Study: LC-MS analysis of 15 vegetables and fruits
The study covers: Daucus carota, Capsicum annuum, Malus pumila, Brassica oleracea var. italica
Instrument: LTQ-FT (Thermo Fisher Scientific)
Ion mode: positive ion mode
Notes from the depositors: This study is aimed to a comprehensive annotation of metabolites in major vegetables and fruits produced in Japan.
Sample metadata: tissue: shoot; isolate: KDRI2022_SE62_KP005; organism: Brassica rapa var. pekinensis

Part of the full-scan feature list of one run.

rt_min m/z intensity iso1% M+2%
101.88 702.213 1.0e4 - -
101.88 694.495 8.4e3 - -
101.88 965.809 7.3e3 - -
101.88 598.341 6.0e3 - -
101.92 592.549 3.6e4 46 -
101.92 280.263 3.5e4 - -
101.92 1088.643 2.3e4 75 -
101.92 465.379 1.1e4 - -
101.92 565.568 1.0e4 - -
101.92 466.272 7.4e3 - -
101.92 480.279 7.1e3 - -
101.92 704.210 6.1e3 - -
101.92 522.286 5.6e3 - -
101.95 663.450 1.1e4 - -
101.95 664.449 7.6e3 - -
101.95 408.224 5.2e3 - -
102.00 428.337 1.4e4 - -
102.00 563.580 7.5e3 - -
102.00 359.328 5.2e3 - -
102.05 1286.174 1.8e4 - -
102.05 377.325 1.4e4 - -
102.05 300.290 1.3e4 - -
102.05 468.281 8.2e3 - -
102.05 574.312 5.2e3 - -
102.11 401.291 6.7e3 - -
102.16 1120.603 9.9e3 - -
102.16 410.239 8.0e3 - -
102.16 402.340 7.7e3 - -
102.16 394.352 6.6e3 - -
102.19 1287.185 1.9e4 - -
102.19 680.513 1.7e4 - -
102.19 614.488 1.1e4 - -
102.19 642.575 1.1e4 - -
102.19 540.307 9.4e3 - -
102.19 281.248 8.0e3 - -
102.19 599.410 7.6e3 - -
102.19 524.301 6.6e3 - -
102.19 1265.137 5.8e3 - -
102.23 484.401 1.1e4 - -
102.23 466.264 7.3e3 - -
102.23 565.560 7.2e3 - -
102.26 751.766 1.1e4 - -
102.26 657.570 9.7e3 - -
102.26 694.626 8.9e3 - -
102.26 666.497 5.5e3 - -
102.30 954.863 2.0e4 - -
102.30 748.640 1.9e4 - -
102.30 570.459 1.2e4 - -
102.30 684.615 1.0e4 - -
102.30 454.264 7.0e3 - -
102.30 470.259 6.5e3 - -
102.33 669.606 1.9e4 - -
102.33 962.247 1.4e4 - -
102.33 670.710 8.9e3 - -
102.33 420.259 6.5e3 - -
102.37 537.536 4.7e4 - -
102.37 937.865 4.2e4 - -
102.37 1250.152 2.7e4 100 -
102.37 494.296 6.6e3 - -
102.41 338.342 1.8e4 - -
102.41 650.626 1.2e4 64 -
102.41 646.595 9.4e3 - -
102.41 846.068 9.2e3 - -
102.41 568.580 5.9e3 - -
102.44 542.261 1.3e4 - -
102.44 959.677 1.2e4 - -
102.44 1266.127 7.9e3 - -
102.44 540.483 7.3e3 - -
102.44 1289.154 7.2e3 - -
102.44 598.349 6.3e3 - -
102.49 409.295 4.1e4 - -
102.49 625.431 3.5e4 - -
102.49 458.348 2.6e4 - -
102.49 1252.158 2.0e4 - -
102.49 427.306 1.9e4 - -
102.49 526.432 1.3e4 - -
102.49 556.276 9.5e3 - -
102.49 1381.171 8.3e3 - -
102.49 646.583 7.9e3 - -
102.54 642.458 5.1e4 - -
102.54 401.285 1.8e4 - -
102.54 418.286 1.2e4 - -
102.54 372.330 7.6e3 - -
102.54 450.265 5.3e3 - -
102.61 538.539 1.9e4 - -
102.61 962.237 1.4e4 - -
102.61 613.692 1.2e4 - -
102.61 669.453 6.4e3 - -
102.61 657.443 4.8e3 - -
102.61 392.226 4.5e3 - -
102.69 847.060 9.8e3 - -
102.69 412.254 8.8e3 - -
102.69 524.312 8.4e3 - -
102.75 554.176 3.8e4 - -
102.75 519.139 3.6e4 - -
102.75 938.867 3.1e4 62 -
102.75 1250.159 2.4e4 - -
102.75 371.101 1.6e4 - -
102.75 604.404 1.6e4 - -
102.75 556.174 1.4e4 - -
102.75 326.306 1.1e4 - -
102.75 751.771 1.0e4 - -
102.75 564.877 8.9e3 - -
102.81 664.606 3.9e4 59 -
102.81 335.295 2.9e4 - -
102.81 374.303 2.4e4 - -
102.81 750.201 2.3e4 - -
102.81 390.278 2.3e4 - -
102.81 1120.614 1.3e4 - -
102.81 1253.185 1.0e4 - -
102.81 839.154 8.9e3 - -
102.81 498.286 8.8e3 - -
102.81 688.185 8.2e3 - -
102.81 687.182 7.3e3 - -
102.81 422.235 6.9e3 - -
102.81 940.894 6.2e3 - -
102.81 521.530 5.4e3 - -
102.86 383.363 6.1e4 22 -
102.86 397.379 1.8e4 - -
102.86 484.283 1.1e4 - -
102.86 776.243 8.7e3 - -
102.86 686.188 8.7e3 - -
102.86 508.307 8.5e3 - -
102.86 673.438 7.9e3 - -
102.86 671.552 7.5e3 - -
102.86 618.325 5.0e3 - -
102.91 496.280 8.7e3 - -
102.91 436.253 7.2e3 - -
102.91 408.259 5.2e3 - -
102.95 468.280 7.6e3 - -
102.95 656.571 7.3e3 - -
102.95 628.190 6.1e3 - -
102.95 582.352 6.0e3 - -
102.95 359.329 4.5e3 - -
102.98 438.269 6.9e3 - -
103.02 482.296 7.1e3 - -
103.02 494.295 6.3e3 - -
103.05 889.238 1.1e4 85 60
103.05 708.505 8.5e3 - -
103.05 616.368 8.2e3 - -
103.05 628.502 7.4e3 - -
103.05 428.335 6.9e3 - -
103.10 584.476 1.7e4 - -
103.10 632.351 7.0e3 - -
103.16 625.557 1.6e4 - -
103.16 458.348 1.4e4 - -
103.16 568.580 1.3e4 - -
103.16 947.196 1.1e4 - -
103.16 945.201 1.1e4 - -
103.16 409.297 9.3e3 - -
103.16 482.384 6.2e3 - -
103.16 568.336 4.8e3 - -
103.16 350.218 4.5e3 - -
103.19 946.190 1.0e4 - -
103.19 484.276 9.8e3 - -
103.19 708.516 8.7e3 - -
103.23 424.255 9.8e3 - -
103.23 524.303 9.2e3 - -
103.23 605.408 8.4e3 - -
103.23 612.364 5.9e3 - -
103.26 540.447 1.9e4 - -
103.26 422.240 9.0e3 - -
103.26 448.289 6.0e3 - -
103.31 942.286 1.7e4 - -
103.31 945.192 1.1e4 - -
103.31 572.332 7.7e3 - -
103.31 470.290 6.9e3 - -
103.34 1074.321 9.9e3 - -
103.34 847.064 9.3e3 - -
103.34 508.310 7.9e3 - -
103.37 639.403 5.4e4 42 -
103.37 655.375 4.3e4 43 -
103.37 633.414 2.4e4 - -
103.37 482.285 9.6e3 - -
103.37 695.510 8.0e3 - -
103.37 498.283 7.3e3 - -
103.37 672.380 6.1e3 - -
103.42 452.285 9.6e3 - -
103.42 510.437 9.4e3 - -
103.42 929.267 7.5e3 - -
103.42 486.292 7.4e3 - -
103.42 582.345 6.8e3 - -
103.42 724.682 5.6e3 - -
103.42 372.328 5.3e3 - -
103.47 496.423 1.9e4 - -
103.47 964.823 1.6e4 - -
103.47 1251.145 9.9e3 - -
103.47 522.323 7.6e3 - -
103.47 440.248 7.1e3 - -
103.47 462.271 6.7e3 - -
103.51 480.281 1.2e4 - -
103.51 1250.174 8.4e3 - -
103.51 632.350 7.6e3 - -
103.51 394.243 7.5e3 - -
103.55 466.268 9.7e3 - -
103.55 612.305 5.9e3 - -
103.55 628.352 5.0e3 - -
103.59 865.263 6.9e3 - -
103.59 702.220 5.9e3 - -
103.62 694.495 1.7e4 - -
